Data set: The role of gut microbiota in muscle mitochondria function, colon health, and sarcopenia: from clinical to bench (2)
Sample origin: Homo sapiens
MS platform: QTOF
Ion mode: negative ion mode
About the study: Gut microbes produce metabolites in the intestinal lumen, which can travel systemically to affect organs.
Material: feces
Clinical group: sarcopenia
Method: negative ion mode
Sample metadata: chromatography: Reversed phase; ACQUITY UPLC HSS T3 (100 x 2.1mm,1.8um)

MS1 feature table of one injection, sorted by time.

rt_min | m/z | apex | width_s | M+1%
7.57 | 412.218 | 4.5e2 | 2 | -
7.57 | 500.335 | 3.2e2 | 2 | -
7.58 | 410.220 | 1.3e3 | 3 | -
7.58 | 374.243 | 1.2e3 | 3 | -
7.58 | 436.336 | 1.0e3 | 3 | -
7.58 | 434.265 | 7.1e2 | 3 | -
7.58 | 499.329 | 5.4e2 | 3 | -
7.58 | 495.278 | 3.7e2 | 21 | -
7.59 | 488.238 | 7.3e2 | 3 | -
7.59 | 429.332 | 4.1e2 | 2 | -
7.60 | 239.129 | 1.3e3 | 3 | -
7.60 | 195.139 | 4.8e2 | 3 | -
7.60 | 311.222 | 3.4e2 | 5 | -
7.61 | 578.200 | 2.7e2 | 4 | -
7.63 | 965.469 | 9.6e2 | 5 | 59
7.63 | 943.487 | 8.4e2 | 5 | 61
7.63 | 896.493 | 5.3e2 | 2 | -
7.63 | 417.321 | 3.9e2 | 6 | -
7.63 | 509.195 | 3.7e2 | 5 | -
7.63 | 495.225 | 3.5e2 | 3 | -
7.64 | 529.865 | 3.5e2 | 6 | -
7.64 | 279.767 | 2.9e2 | 6 | -
7.65 | 430.243 | 6.9e2 | 3 | -
7.65 | 269.249 | 3.0e2 | 9 | -
7.65 | 97.931 | 2.5e2 | 3 | -
7.66 | 571.173 | 6.3e2 | 3 | -
7.66 | 552.106 | 5.8e2 | 3 | -
7.66 | 550.109 | 5.8e2 | 3 | -
7.66 | 485.256 | 4.7e2 | 3 | -
7.66 | 447.228 | 4.2e2 | 3 | -
7.66 | 117.020 | 3.8e2 | 21 | -
7.66 | 451.303 | 3.4e2 | 9 | -
7.67 | 178.834 | 3.3e2 | 17 | -
7.68 | 193.815 | 3.5e2 | 10 | -
7.71 | 169.123 | 4.5e2 | 9 | -
7.71 | 283.227 | 4.3e2 | 2 | -
7.71 | 408.091 | 3.5e2 | 2 | -
7.71 | 442.261 | 3.3e2 | 3 | -
7.71 | 197.962 | 3.2e2 | 3 | -
7.72 | 529.866 | 3.2e2 | 3 | -
